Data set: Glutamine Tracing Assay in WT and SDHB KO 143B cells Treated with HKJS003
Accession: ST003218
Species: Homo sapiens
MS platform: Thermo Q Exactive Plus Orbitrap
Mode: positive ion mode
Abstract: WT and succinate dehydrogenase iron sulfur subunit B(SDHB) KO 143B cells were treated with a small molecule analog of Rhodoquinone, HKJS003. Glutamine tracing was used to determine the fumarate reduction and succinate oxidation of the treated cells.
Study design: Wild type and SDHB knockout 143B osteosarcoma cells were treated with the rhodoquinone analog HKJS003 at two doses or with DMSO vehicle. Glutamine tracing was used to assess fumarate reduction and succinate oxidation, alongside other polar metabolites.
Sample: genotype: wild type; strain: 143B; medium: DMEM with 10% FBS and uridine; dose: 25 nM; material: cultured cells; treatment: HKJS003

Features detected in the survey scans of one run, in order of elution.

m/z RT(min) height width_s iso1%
102.055 5.30 3.5e4 19 -
194.154 5.30 3.2e4 16 -
232.096 5.30 2.9e4 7 -
148.097 5.33 2.6e5 14 -
231.074 5.33 1.1e5 11 -
146.060 5.33 9.3e4 11 -
132.122 5.33 5.6e4 11 -
86.106 5.33 4.2e4 7 -
97.040 5.33 3.9e4 66 -
113.060 5.33 3.5e4 19 -
115.095 5.33 3.1e4 22 -
136.076 5.35 2.2e5 16 -
203.082 5.35 2.0e5 16 -
132.112 5.35 1.2e5 13 -
132.088 5.35 7.5e4 9 -
371.163 5.35 7.0e4 131 -
348.174 5.35 6.4e4 27 -
261.043 5.35 5.8e4 14 -
137.071 5.35 5.2e4 50 -
201.124 5.35 4.1e4 32 -
787.603 5.35 4.1e4 10 -
476.324 5.35 4.1e4 10 -
144.102 5.37 3.0e5 20 -
107.967 5.37 1.6e5 16 -
133.108 5.37 1.2e5 19 -
105.045 5.37 8.5e4 7 -
132.115 5.37 8.0e4 13 -
155.081 5.37 6.3e4 22 -
121.084 5.37 5.9e4 16 -
168.123 5.37 5.4e4 43 -
152.082 5.37 5.3e4 47 -
312.363 5.37 4.1e4 11 -
732.553 5.37 3.7e4 14 -
132.109 5.40 2.0e5 13 -
194.085 5.40 1.9e5 39 -
183.113 5.40 1.4e5 14 -
760.585 5.40 1.3e5 16 49
210.079 5.40 1.1e5 27 -
326.193 5.40 8.1e4 29 -
271.072 5.40 7.7e4 19 -
313.176 5.40 6.1e4 42 -
158.081 5.40 6.1e4 27 -
245.150 5.40 5.6e4 19 -
264.125 5.40 3.7e4 30 -
154.084 5.42 1.5e5 14 -
132.086 5.42 9.3e4 10 -
335.106 5.42 8.5e4 16 -
132.151 5.42 7.7e4 19 -
253.156 5.42 7.5e4 20 -
148.994 5.42 7.4e4 17 -
341.098 5.42 7.4e4 20 -
416.261 5.42 5.7e4 11 -
192.175 5.42 4.4e4 57 -
148.087 5.42 4.1e4 29 -
135.080 5.42 3.2e4 11 -
154.087 5.45 2.7e5 6 -
154.990 5.45 2.5e5 6 -
146.980 5.45 2.5e5 197 -
132.091 5.45 1.3e5 10 -
177.063 5.45 8.1e4 34 -
128.071 5.45 7.5e4 98 -
319.116 5.45 6.2e4 24 -
272.070 5.45 6.1e4 14 -
198.017 5.45 5.0e4 10 -
230.175 5.45 4.7e4 36 -
163.112 5.45 4.5e4 32 -
203.223 5.45 4.3e4 19 -
227.201 5.45 4.1e4 29 -
342.095 5.45 3.9e4 9 -
424.363 5.45 3.6e4 14 -
191.129 5.45 3.5e4 6 -
365.207 5.45 3.3e4 24 -
319.055 5.47 7.0e4 27 -
175.087 5.47 6.6e4 19 -
227.164 5.47 5.7e4 78 -
190.050 5.47 5.1e4 40 -
150.078 5.47 5.0e4 30 -
192.040 5.47 4.6e4 16 -
85.028 5.47 4.5e4 13 -
177.113 5.47 4.4e4 20 -
277.151 5.47 3.8e4 19 -
170.154 5.47 2.7e4 11 -
165.086 5.49 6.8e4 13 -
262.111 5.49 6.5e4 16 -
186.149 5.49 6.3e4 45 -
112.095 5.49 4.8e4 13 -
337.144 5.49 4.5e4 14 -
123.092 5.49 4.3e4 24 -
297.243 5.49 4.2e4 14 -
283.175 5.49 3.7e4 10 -
167.093 5.52 3.7e5 17 -
76.076 5.52 2.0e5 20 -
225.111 5.52 1.3e5 17 -
204.111 5.52 8.2e4 10 -
125.091 5.52 8.0e4 16 -
248.104 5.52 7.2e4 11 -
280.162 5.52 6.7e4 23 -
164.071 5.52 5.2e4 26 -
184.061 5.52 4.1e4 9 -
336.311 5.52 3.5e4 13 -
